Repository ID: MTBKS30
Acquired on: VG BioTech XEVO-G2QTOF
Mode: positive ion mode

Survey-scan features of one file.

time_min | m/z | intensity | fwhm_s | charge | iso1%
0.09 | 96.961 | 2.2e1 | 2 | - | -
0.17 | 97.969 | 6.1e1 | 5 | - | -
0.35 | 97.969 | 1.1e2 | 4 | - | -
0.37 | 141.959 | 4.0e1 | 3 | - | -
0.51 | 97.968 | 4.3e1 | 3 | - | -
0.55 | 97.969 | 9.3e1 | 2 | - | -
0.55 | 141.959 | 8.3e1 | 3 | - | -
1.09 | 143.950 | 7.8e1 | 4 | - | -
1.34 | 68.995 | 1.4e2 | 5 | - | -
2.26 | 120.080 | 1.3e3 | 3 | - | -
2.28 | 103.055 | 1.3e2 | 3 | - | -
2.28 | 121.083 | 1.2e2 | 4 | - | -
2.41 | 220.118 | 2.7e2 | 3 | - | -
2.69 | 709.202 | 1.8e2 | 2 | - | -
2.70 | 355.114 | 1.1e2 | 3 | - | -
2.71 | 518.134 | 5.1e1 | 3 | - | -
2.72 | 297.080 | 5.8e1 | 3 | - | -
2.81 | 188.071 | 3.9e2 | 1 | - | -
2.88 | 265.155 | 2.8e2 | 1 | - | -
2.89 | 117.033 | 6.2e1 | 3 | - | -
3.09 | 163.038 | 9.9e3 | 5 | 1 | 10
3.09 | 145.027 | 1.1e3 | 4 | - | -
3.09 | 135.042 | 5.8e2 | 5 | - | -
3.09 | 355.098 | 4.2e2 | 4 | - | -
3.09 | 117.033 | 3.6e2 | 5 | - | -
3.09 | 146.026 | 1.3e2 | 4 | - | -
3.10 | 355.105 | 4.2e2 | 5 | - | -
3.11 | 135.047 | 2.2e2 | 6 | - | -
3.11 | 107.049 | 6.3e1 | 2 | - | -
3.12 | 146.033 | 7.6e1 | 5 | - | -
3.17 | 145.026 | 1.7e2 | 3 | - | -
3.38 | 135.041 | 1.1e2 | 5 | - | -
3.39 | 179.035 | 5.4e1 | 3 | - | -
3.40 | 163.038 | 1.4e3 | 4 | - | -
3.40 | 135.047 | 1.2e2 | 2 | - | -
3.53 | 119.050 | 3.2e2 | 3 | - | -
3.57 | 135.044 | 8.4e1 | 2 | - | -
3.61 | 163.039 | 1.2e2 | 3 | - | -
3.72 | 687.209 | 5.7e1 | 1 | - | -
3.73 | 932.247 | 6.7e2 | 2 | 1 | 70
3.80 | 147.042 | 8.1e2 | 2 | - | -
3.81 | 119.047 | 4.8e2 | 3 | 1 | 13
3.92 | 303.049 | 5.4e2 | 4 | - | -
4.11 | 153.016 | 6.6e1 | 3 | - | -
4.28 | 609.160 | 4.3e2 | 1 | 1 | 33
4.28 | 511.196 | 1.2e2 | 2 | - | -
4.31 | 475.183 | 5.6e1 | 2 | - | -
4.32 | 511.204 | 9.2e1 | 3 | - | -
4.68 | 287.052 | 3.4e2 | 1 | - | -
5.06 | 527.190 | 3.1e2 | 3 | - | -
5.06 | 509.170 | 1.5e2 | 6 | - | -
5.07 | 527.202 | 2.4e2 | 5 | - | -
5.08 | 509.183 | 3.9e2 | 4 | - | -
5.08 | 463.181 | 7.2e1 | 2 | - | -
5.08 | 491.175 | 6.5e1 | 4 | - | -
5.08 | 464.192 | 4.3e1 | 5 | - | -
5.09 | 528.192 | 1.1e2 | 4 | - | -
5.18 | 589.138 | 1.0e2 | 5 | - | -
5.25 | 607.150 | 2.3e2 | 2 | - | -
5.27 | 493.201 | 5.5e1 | 3 | - | -
5.28 | 509.182 | 5.9e2 | 3 | - | -
5.29 | 511.195 | 2.6e2 | 2 | - | -
5.31 | 494.183 | 7.6e1 | 6 | - | -
5.32 | 175.075 | 5.0e1 | 2 | - | -
5.33 | 145.100 | 5.5e1 | 6 | - | -
5.36 | 476.175 | 1.0e2 | 5 | - | -
5.36 | 465.201 | 7.8e1 | 3 | - | -
5.45 | 509.179 | 3.0e2 | 5 | - | -
5.48 | 481.195 | 1.8e2 | 5 | - | -
5.52 | 625.163 | 4.2e2 | 7 | - | -
5.55 | 509.174 | 3.2e2 | 5 | - | -
5.55 | 465.148 | 4.5e1 | 5 | - | -
5.56 | 607.139 | 8.3e1 | 3 | - | -
5.57 | 626.162 | 9.6e1 | 8 | - | -
5.58 | 607.154 | 1.0e2 | 6 | - | -
5.58 | 413.172 | 6.5e1 | 6 | - | -
5.70 | 509.185 | 8.9e1 | 2 | - | -
5.71 | 493.183 | 1.1e2 | 1 | - | -
5.71 | 511.188 | 8.9e1 | 2 | - | -
5.72 | 529.209 | 1.2e2 | 1 | - | -
5.73 | 511.198 | 1.7e2 | 2 | - | -
5.86 | 483.202 | 1.3e3 | 7 | - | -
5.93 | 485.215 | 5.7e1 | 6 | - | -
5.95 | 173.097 | 4.6e1 | 5 | - | -
6.63 | 509.181 | 5.4e2 | 2 | - | -
6.63 | 493.181 | 1.2e2 | 2 | - | -
6.63 | 491.167 | 1.2e2 | 1 | - | -
6.65 | 493.195 | 2.1e2 | 2 | - | -
9.15 | 185.080 | 4.7e1 | 2 | - | -
9.34 | 520.344 | 1.9e2 | 2 | - | -
9.34 | 184.068 | 1.2e2 | 2 | - | -
9.84 | 496.331 | 9.0e1 | 3 | - | -
11.44 | 224.165 | 1.6e2 | 3 | - | -
11.91 | 814.501 | 4.8e2 | 1 | - | -
12.62 | 149.930 | 1.5e2 | 11 | - | -
12.62 | 108.904 | 7.7e1 | 8 | - | -
12.62 | 106.905 | 7.6e1 | 12 | - | -
12.67 | 147.929 | 1.4e2 | 6 | - | -
13.00 | 97.967 | 3.7e1 | 6 | - | -
13.32 | 97.973 | 5.1e1 | 8 | - | -
13.54 | 141.958 | 9.8e1 | 6 | - | -
13.58 | 97.968 | 1.5e2 | 8 | - | -
13.61 | 141.959 | 9.4e1 | 7 | - | -
13.67 | 97.968 | 1.4e2 | 8 | - | -
13.77 | 97.966 | 1.6e2 | 2 | - | -
13.78 | 97.973 | 7.0e1 | 2 | - | -
13.82 | 141.958 | 1.6e2 | 3 | - | -
13.83 | 97.970 | 1.7e2 | 4 | - | -
14.01 | 141.959 | 7.8e1 | 2 | - | -
14.09 | 97.972 | 7.7e1 | 4 | - | -
14.17 | 141.959 | 1.0e2 | 3 | - | -
14.22 | 141.961 | 6.9e1 | 2 | - | -
14.32 | 141.954 | 2.7e1 | 3 | - | -
14.33 | 97.968 | 8.8e1 | 4 | - | -
14.34 | 97.964 | 1.0e2 | 2 | - | -
14.38 | 141.957 | 9.0e1 | 4 | - | -
14.47 | 97.970 | 1.2e2 | 1 | - | -
14.48 | 141.959 | 8.9e1 | 3 | - | -
14.54 | 97.968 | 1.5e2 | 9 | - | -
14.54 | 97.972 | 3.9e1 | 3 | - | -
14.61 | 141.956 | 1.1e2 | 2 | - | -
14.70 | 97.969 | 7.4e1 | 3 | - | -
14.75 | 141.957 | 5.7e1 | 2 | - | -
14.84 | 97.970 | 8.5e1 | 5 | - | -
14.85 | 141.954 | 1.9e1 | 3 | - | -
14.94 | 97.969 | 9.2e1 | 3 | - | -
14.95 | 96.958 | 4.4e1 | 4 | - | -
